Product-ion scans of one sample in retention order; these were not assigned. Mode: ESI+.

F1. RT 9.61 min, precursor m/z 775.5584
117.092 999
157.106 298
157.123 320
175.134 811
184.076 427
233.178 454
331.212 326
389.254 610
447.298 873
505.339 656
563.385 571
621.424 534
679.467 448
737.509 308

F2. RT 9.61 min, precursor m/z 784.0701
117.093 227
157.104 119
157.124 102
175.135 195
184.075 999
186.126 143
233.176 116
389.253 158
447.298 220
505.338 185
563.380 184
621.424 187
679.467 161
737.503 98

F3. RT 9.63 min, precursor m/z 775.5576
115.076 327
117.092 999
157.123 350
175.134 800
184.074 252
186.125 294
233.177 387
389.254 701
447.297 920
505.341 751
563.383 654
621.425 503
679.469 471
737.510 318

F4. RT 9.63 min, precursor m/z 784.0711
117.092 380
157.106 161
157.122 166
175.135 277
184.075 999
186.126 206
233.178 212
389.255 313
447.299 393
505.340 358
563.383 290
621.423 294
679.467 295
737.510 180

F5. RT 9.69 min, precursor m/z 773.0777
115.076 618
117.092 999
157.124 352
175.135 717
184.075 310
233.177 459
389.255 737
447.296 923
505.340 708
563.382 755
621.423 659
679.465 540
737.508 374
771.525 793

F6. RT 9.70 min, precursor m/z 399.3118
117.960 36
156.178 34
379.317 34
396.461 136
397.468 66
399.312 999

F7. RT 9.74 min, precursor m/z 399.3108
115.963 50
284.330 49
396.462 199
397.340 35
397.463 139
399.312 999

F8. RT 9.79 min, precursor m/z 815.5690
117.093 46
157.105 32
175.134 30
186.125 39
215.146 24
389.257 57
447.295 61
505.338 62
563.381 59
621.424 51
679.463 46
737.507 43
795.551 33
815.568 999

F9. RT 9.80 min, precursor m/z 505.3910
324.326 24
505.391 999

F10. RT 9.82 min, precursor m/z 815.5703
117.092 45
157.105 26
175.134 36
186.126 42
233.176 22
389.255 45
447.297 75
505.339 62
563.380 55
621.421 47
679.466 46
737.509 35
795.553 27
815.569 999

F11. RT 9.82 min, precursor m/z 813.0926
117.092 908
157.123 408
175.134 781
186.126 497
233.178 605
389.255 719
447.297 996
505.338 999
563.380 823
621.424 754
622.427 335
679.469 724
737.506 625
795.548 390

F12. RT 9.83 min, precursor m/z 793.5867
87.045 343
99.081 227
101.099 114
108.088 717
115.077 452
117.092 999
137.108 376
157.124 524
166.131 205
175.135 899
184.075 232
233.175 335
309.234 104
367.271 127

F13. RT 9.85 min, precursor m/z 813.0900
117.092 863
157.105 464
157.123 451
175.135 847
186.126 474
233.176 400
389.254 729
447.297 999
505.338 921
563.381 879
621.424 891
679.467 657
737.511 579
795.551 396

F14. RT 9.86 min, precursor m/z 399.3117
115.965 47
117.962 38
163.075 27
284.336 29
396.459 124
397.463 57
399.313 999

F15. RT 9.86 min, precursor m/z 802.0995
115.077 366
117.092 999
157.106 333
157.123 472
175.135 742
186.126 390
233.177 415
389.254 731
447.297 758
505.339 706
563.382 659
621.425 654
679.466 473
737.508 443

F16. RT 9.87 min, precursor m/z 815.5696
117.092 41
157.105 23
175.134 37
186.126 33
233.177 19
389.254 44
447.297 56
505.338 55
563.381 56
621.422 56
679.464 39
737.512 38
795.552 24
815.569 999

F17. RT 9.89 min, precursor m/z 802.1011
115.077 480
117.092 999
157.123 390
175.135 841
233.177 432
389.254 716
447.297 885
505.340 811
563.380 760
621.424 666
679.464 623
737.509 529
795.549 378
800.545 775

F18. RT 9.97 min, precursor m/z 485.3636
200.200 119
201.090 550
202.085 129
266.286 269
284.298 315
285.298 90
466.468 292
467.468 125
485.365 999

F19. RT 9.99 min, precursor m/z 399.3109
107.086 28
115.966 38
132.087 47
150.092 148
163.078 29
189.007 30
396.464 83
399.312 999

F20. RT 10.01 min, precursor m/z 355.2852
163.082 45
355.284 999

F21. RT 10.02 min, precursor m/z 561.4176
115.077 26
175.133 47
275.129 55
380.243 32
389.255 59
409.267 32
438.292 26
447.299 62
467.315 28
467.819 39
496.845 29
505.335 36
559.403 112
561.418 999

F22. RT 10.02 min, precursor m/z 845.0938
117.092 49
175.134 59
186.125 44
215.147 36
389.254 56
447.294 62
505.339 59
563.380 77
621.423 64
622.426 31
679.466 52
737.507 51
843.581 91
845.092 999

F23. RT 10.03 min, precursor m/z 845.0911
117.092 69
175.134 47
186.125 40
233.176 28
389.255 52
447.296 69
505.337 79
563.379 64
621.422 79
679.466 69
737.508 55
795.550 38
843.583 99
845.090 999

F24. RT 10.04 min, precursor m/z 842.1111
99.082 388
117.092 791
157.123 582
175.134 999
186.126 396
233.177 579
389.254 859
447.298 861
505.339 996
563.381 995
621.424 915
679.467 821
737.506 778
795.547 440

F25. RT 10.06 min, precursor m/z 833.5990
115.077 540
117.092 999
157.124 559
175.134 704
186.125 308
233.177 470
389.254 670
447.297 783
505.338 662
563.381 684
621.422 588
679.466 542
737.510 445
795.546 310

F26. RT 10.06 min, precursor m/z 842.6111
117.092 745
157.105 602
157.121 431
175.134 739
186.125 619
215.147 424
389.255 728
447.296 973
505.338 999
563.380 992
621.420 948
679.466 956
737.506 731
795.547 560

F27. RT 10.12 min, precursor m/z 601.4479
317.175 999
318.178 191
319.187 24
319.227 26
411.366 109
412.369 37
599.440 20
601.449 320

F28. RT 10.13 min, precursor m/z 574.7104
174.073 584
203.093 293
247.051 316
249.066 403
261.136 272
291.193 293
337.109 505
365.143 306
505.344 257
563.381 279
571.060 291
571.391 999
571.724 388
572.057 350

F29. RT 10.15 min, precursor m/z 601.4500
317.175 545
318.179 96
319.186 21
411.366 999
412.369 312
413.371 56
601.450 152

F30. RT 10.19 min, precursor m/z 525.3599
123.121 40
184.075 59
199.005 37
243.140 75
339.164 35
522.567 342
523.570 183
525.358 999

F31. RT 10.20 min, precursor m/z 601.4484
315.156 41
317.174 999
318.179 193
319.187 38
411.365 331
412.371 83
599.435 28
601.448 357

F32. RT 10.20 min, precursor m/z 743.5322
117.092 868
175.133 835
380.250 528
389.252 616
409.270 763
409.775 607
438.294 884
447.295 669
467.314 999
505.337 889
554.376 713
563.382 516
679.467 915
737.507 776

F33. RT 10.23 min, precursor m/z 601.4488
315.159 42
317.175 999
318.178 188
319.189 114
411.366 71
412.369 20
599.434 41
601.449 359

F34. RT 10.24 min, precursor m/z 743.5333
117.091 465
157.122 527
175.133 526
351.224 495
380.249 598
409.272 663
438.299 745
447.298 742
467.314 739
496.337 999
505.336 579
563.377 704
679.467 650
737.505 716

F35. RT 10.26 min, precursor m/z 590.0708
174.074 89
203.094 65
204.093 46
209.033 52
232.116 57
249.064 67
261.137 34
365.151 34
389.255 54
447.295 55
467.310 36
505.337 68
563.379 56
590.071 999

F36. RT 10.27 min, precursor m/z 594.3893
174.074 723
203.095 562
209.033 359
232.115 387
247.049 398
249.064 549
307.109 418
423.191 424
505.342 359
539.277 300
563.382 481
590.738 496
591.072 999
591.410 459

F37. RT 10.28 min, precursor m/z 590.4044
174.074 73
203.095 64
204.091 42
232.114 36
247.047 40
249.065 80
307.108 39
333.208 46
365.147 40
389.255 70
447.295 63
505.340 56
563.378 74
590.406 999

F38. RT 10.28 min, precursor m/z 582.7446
117.092 511
174.073 361
175.135 393
313.199 384
331.212 403
351.228 281
380.249 379
389.254 689
409.270 489
438.290 364
447.296 999
467.313 432
505.338 585
563.380 354

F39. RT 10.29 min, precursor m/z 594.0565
174.074 193
203.095 175
209.034 158
232.118 129
247.049 160
249.064 184
307.105 194
365.148 117
505.340 119
563.380 162
590.406 299
590.739 999
591.073 564
591.406 185

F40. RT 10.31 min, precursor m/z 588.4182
155.077 523
174.072 999
203.093 860
232.116 963
249.065 718
305.176 862
313.202 568
333.205 585
371.245 525
389.256 745
447.297 968
505.338 645
558.018 522
563.379 787

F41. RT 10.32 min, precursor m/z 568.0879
79.067 79
87.044 121
99.082 159
115.075 100
117.092 364
133.085 64
137.105 56
157.123 105
175.135 155
282.279 60
310.314 77
411.365 999
412.367 126
565.428 66

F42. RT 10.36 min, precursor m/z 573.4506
87.045 69
99.081 78
108.086 68
115.076 72
117.093 72
157.123 90
175.135 73
261.148 999
262.152 174
337.108 81
411.363 90
447.294 72
563.374 88
573.451 518

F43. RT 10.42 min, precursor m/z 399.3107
81.069 34
107.084 36
115.963 53
133.101 58
144.139 90
145.101 34
157.101 48
396.423 227
397.289 42
397.349 390
397.429 131
399.310 999

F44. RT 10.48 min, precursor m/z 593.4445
87.046 446
99.082 538
108.087 887
115.075 352
117.092 999
137.108 314
157.123 694
166.129 296
175.134 635
233.175 365
389.253 426
447.296 506
505.336 524
563.381 265

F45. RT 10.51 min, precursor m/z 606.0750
155.080 581
174.073 836
175.070 484
203.095 999
204.091 393
232.116 949
233.112 357
249.064 358
251.059 295
261.138 555
389.253 358
447.297 280
539.270 321
597.315 283

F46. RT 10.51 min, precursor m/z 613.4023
174.072 464
203.094 252
233.114 229
249.064 332
261.136 244
307.104 271
365.150 216
423.197 221
539.273 230
563.381 274
597.318 248
609.752 358
610.087 999
610.421 483

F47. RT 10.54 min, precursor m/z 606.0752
117.092 548
155.079 495
174.073 927
175.073 453
203.094 749
227.203 393
232.115 999
261.137 435
389.251 619
409.269 416
409.771 419
438.293 487
438.794 425
447.298 638

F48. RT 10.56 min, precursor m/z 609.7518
117.092 71
155.080 51
174.073 137
203.094 112
232.114 111
249.063 101
307.103 56
389.254 90
409.266 56
447.296 103
505.334 67
539.271 62
563.377 72
609.750 999

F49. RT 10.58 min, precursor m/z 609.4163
117.092 108
155.078 126
174.073 141
175.132 98
203.095 103
232.115 183
233.115 76
249.064 94
261.137 93
389.256 79
447.295 120
505.339 91
563.381 126
609.419 999

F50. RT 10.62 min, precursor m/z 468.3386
95.087 46
109.101 51
124.088 87
180.991 107
237.052 65
466.449 45
466.492 64
466.539 999

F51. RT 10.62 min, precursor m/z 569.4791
81.070 31
567.234 34
567.461 72
569.479 999

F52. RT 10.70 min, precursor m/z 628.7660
117.093 78
174.074 108
203.093 60
232.115 134
261.137 64
317.174 98
389.255 82
409.271 59
447.294 135
505.337 101
563.378 100
621.421 109
625.502 58
628.765 999

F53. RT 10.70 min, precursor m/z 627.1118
117.091 133
174.074 135
203.095 147
232.116 157
317.173 149
389.253 155
438.292 118
447.295 173
505.338 142
563.380 158
621.421 176
624.037 999
625.039 150
625.505 177

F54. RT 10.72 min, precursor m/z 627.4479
117.092 271
174.074 277
203.094 237
232.113 244
261.137 155
389.250 217
409.269 161
438.291 189
447.296 324
505.337 274
563.377 233
621.422 222
624.036 999
625.505 164

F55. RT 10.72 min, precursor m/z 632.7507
174.073 192
203.095 99
232.115 160
249.064 165
307.104 137
365.149 130
423.191 116
481.234 96
563.377 138
621.420 185
629.098 606
629.434 999
629.767 640
630.104 194

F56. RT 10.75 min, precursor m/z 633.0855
174.072 415
203.094 465
232.115 295
247.049 286
249.064 344
261.136 323
307.104 448
423.190 276
539.278 296
563.376 269
621.422 399
629.433 999
629.767 958
630.100 487

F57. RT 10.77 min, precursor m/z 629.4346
117.091 108
174.074 123
203.093 108
232.116 94
249.062 115
389.251 157
409.269 108
438.292 119
447.294 181
496.334 89
505.339 167
563.380 135
621.424 147
629.433 999

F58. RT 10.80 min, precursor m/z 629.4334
117.092 152
174.073 88
175.134 92
203.095 182
232.117 123
249.065 101
380.249 99
389.254 155
447.294 187
467.310 95
505.337 168
563.378 197
621.419 164
629.435 999

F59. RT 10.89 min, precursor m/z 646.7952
117.092 618
174.074 513
175.134 487
203.094 436
232.118 560
337.105 999
389.254 739
409.274 579
438.291 399
447.296 793
467.313 500
496.334 671
505.338 747
563.376 828

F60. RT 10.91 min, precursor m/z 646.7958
117.092 651
174.073 408
175.070 396
203.094 443
249.066 387
261.135 421
337.107 556
389.254 573
409.269 605
447.295 999
467.314 473
505.337 827
563.377 578
621.416 544

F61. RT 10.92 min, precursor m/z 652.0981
174.074 137
232.116 92
249.064 117
261.137 85
307.105 87
337.106 364
365.146 99
563.379 88
648.111 92
648.446 663
648.782 999
649.114 590
649.451 141
649.785 94

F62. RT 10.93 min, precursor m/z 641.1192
117.092 788
157.123 336
175.134 464
233.176 301
380.248 450
389.253 654
409.270 596
438.289 615
447.292 999
467.312 461
496.332 306
505.336 720
563.380 485
621.421 482

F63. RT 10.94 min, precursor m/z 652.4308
174.073 411
203.095 411
209.033 220
232.114 300
247.048 208
249.064 241
307.109 219
337.107 687
365.147 206
505.337 233
621.420 291
648.776 861
649.114 999
649.447 505

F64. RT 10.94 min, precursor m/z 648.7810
117.092 114
232.115 107
337.106 149
380.249 105
389.254 164
409.269 114
438.291 157
447.295 200
467.310 128
496.337 104
505.337 149
563.379 167
621.420 192
648.781 999

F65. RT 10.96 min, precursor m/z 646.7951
117.092 647
174.073 468
175.134 350
203.094 413
232.116 539
380.250 475
389.253 730
438.290 541
447.294 999
467.310 438
496.335 358
505.338 653
563.378 725
621.421 683

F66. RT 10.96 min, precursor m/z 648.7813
117.092 90
174.073 78
337.108 123
380.246 104
389.251 142
409.271 105
438.292 159
447.296 188
467.312 109
496.333 85
505.336 137
563.378 146
621.420 163
648.780 999

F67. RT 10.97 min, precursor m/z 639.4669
117.091 899
175.132 499
233.176 435
380.248 580
389.252 999
409.271 667
438.291 737
438.792 495
447.297 979
467.308 555
496.334 530
505.338 938
563.377 707
621.420 565

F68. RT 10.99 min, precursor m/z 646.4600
117.091 832
155.079 465
174.074 791
175.134 495
203.094 693
380.249 602
389.253 798
409.269 741
438.291 649
447.294 999
467.314 743
505.336 861
563.379 945
621.421 971

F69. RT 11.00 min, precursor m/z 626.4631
87.046 23
117.092 34
175.135 25
393.974 21
478.996 32
540.016 20
541.010 113
542.014 21
559.023 36
622.030 35
623.035 999
624.037 270

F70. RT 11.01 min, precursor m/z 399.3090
109.102 39
135.120 40
147.121 56
148.124 48
149.133 33
161.133 35
396.422 133
397.296 34
397.382 51
397.425 79
399.310 999

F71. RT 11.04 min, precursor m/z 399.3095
95.086 64
107.088 37
115.963 47
133.975 39
135.117 43
147.118 34
149.130 31
161.130 32
396.423 132
397.288 36
397.421 60
399.309 999

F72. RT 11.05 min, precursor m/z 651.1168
174.071 59
203.095 48
232.116 62
249.064 44
337.107 126
447.294 52
481.233 41
563.379 42
621.419 51
648.112 999
648.445 999
648.782 646
649.117 278
649.448 102

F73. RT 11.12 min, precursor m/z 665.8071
117.093 710
175.134 829
380.251 446
389.254 543
409.270 999
438.290 676
438.796 478
447.297 662
467.310 408
496.334 569
505.336 636
563.384 460
621.426 571
663.464 569

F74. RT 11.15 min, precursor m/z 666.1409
117.092 822
175.135 440
186.125 442
380.246 404
389.254 828
409.274 581
438.289 497
447.296 947
467.313 445
496.328 547
505.339 934
525.354 519
563.376 999
621.419 723

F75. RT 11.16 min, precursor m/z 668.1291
117.092 155
175.132 64
371.242 57
380.247 74
389.254 122
409.272 137
438.289 115
447.295 216
467.307 92
496.331 114
505.335 130
563.379 110
621.419 114
668.128 999

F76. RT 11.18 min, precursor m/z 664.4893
117.092 714
175.134 621
186.125 601
380.249 698
389.252 918
409.269 651
438.291 670
447.295 995
467.314 683
496.332 602
505.336 869
525.353 521
563.383 861
621.423 999

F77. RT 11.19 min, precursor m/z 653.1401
87.044 182
99.079 131
108.086 294
115.076 209
117.092 400
137.107 165
157.123 203
175.132 236
233.177 229
337.107 999
338.110 197
389.254 139
447.296 289
505.339 211

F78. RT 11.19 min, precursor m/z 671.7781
174.073 100
203.095 146
249.065 80
261.136 83
307.105 132
365.145 95
423.191 84
505.338 86
621.418 92
667.792 154
668.130 999
668.462 696
668.797 399
669.133 137

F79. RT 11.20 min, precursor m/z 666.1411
117.092 562
175.133 508
233.176 350
380.250 388
389.253 680
409.271 576
438.289 636
447.294 999
467.312 484
467.816 306
496.336 336
505.338 675
563.379 562
621.418 629

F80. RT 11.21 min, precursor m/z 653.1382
87.044 166
99.080 159
108.086 366
117.091 398
157.123 225
166.129 154
175.134 473
186.125 176
233.176 299
337.106 999
338.110 200
505.336 171
563.379 169
621.420 192

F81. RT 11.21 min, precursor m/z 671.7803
174.073 124
209.034 91
249.063 92
307.106 138
423.190 75
481.233 94
563.376 88
597.320 79
621.421 96
667.789 136
668.129 999
668.462 830
668.797 436
669.134 101

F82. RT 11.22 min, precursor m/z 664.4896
117.092 615
175.134 477
380.249 576
389.252 783
409.269 655
409.772 395
438.290 747
438.791 417
447.295 999
467.311 734
496.332 480
505.337 880
563.380 693
621.421 771

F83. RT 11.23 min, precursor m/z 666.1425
117.092 748
175.133 447
313.202 336
380.249 530
389.251 808
409.271 563
438.292 746
447.295 999
467.313 651
496.335 442
505.337 737
563.378 697
621.419 877
622.422 365

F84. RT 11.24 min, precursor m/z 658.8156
117.092 739
175.135 645
380.250 679
389.254 802
409.271 736
409.771 451
438.291 900
438.790 449
447.294 999
467.313 606
496.331 656
505.336 699
563.379 641
621.422 435

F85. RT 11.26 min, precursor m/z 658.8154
117.091 751
157.105 427
175.133 415
380.248 414
389.253 714
409.270 912
438.291 745
447.295 999
467.313 446
496.332 493
505.337 648
525.355 357
563.379 521
621.421 511

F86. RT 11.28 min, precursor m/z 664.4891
117.092 646
175.134 426
380.247 423
389.253 609
409.270 628
438.290 759
438.793 329
447.295 999
467.313 674
467.814 371
496.332 467
505.335 683
563.379 643
621.421 594

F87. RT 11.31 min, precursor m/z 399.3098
95.088 25
115.964 49
116.972 40
147.119 59
248.069 65
264.103 50
324.650 30
344.666 29
352.681 212
353.183 33
353.682 53
397.293 27
399.310 999

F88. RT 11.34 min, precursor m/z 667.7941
117.091 53
175.133 34
380.248 42
389.252 73
409.270 60
438.290 53
447.295 96
467.311 56
496.335 39
505.336 75
563.378 58
621.420 78
622.427 33
667.794 999

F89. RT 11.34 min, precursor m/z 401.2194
115.965 90
117.959 72
147.119 65
191.142 42
248.068 75
250.068 72
264.103 118
344.667 72
345.168 51
352.680 244
353.184 173
353.679 117
354.181 124
399.311 999

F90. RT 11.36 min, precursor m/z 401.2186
115.964 84
116.972 35
147.116 72
191.143 66
248.073 79
264.104 89
265.103 38
271.109 45
324.653 41
352.684 248
353.188 90
353.677 58
399.311 999

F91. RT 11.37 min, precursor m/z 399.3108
115.965 73
116.970 54
147.117 82
264.103 46
324.650 35
344.655 28
352.679 158
353.182 50
397.387 55
399.310 999

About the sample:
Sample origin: Homo sapiens
MS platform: maXis
Preparation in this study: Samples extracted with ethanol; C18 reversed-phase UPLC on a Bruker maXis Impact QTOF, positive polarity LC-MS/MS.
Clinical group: healthy late preterm infant
Material: oral cavity swab
Method: C18 RP-UPLC maXis Impact positive mode
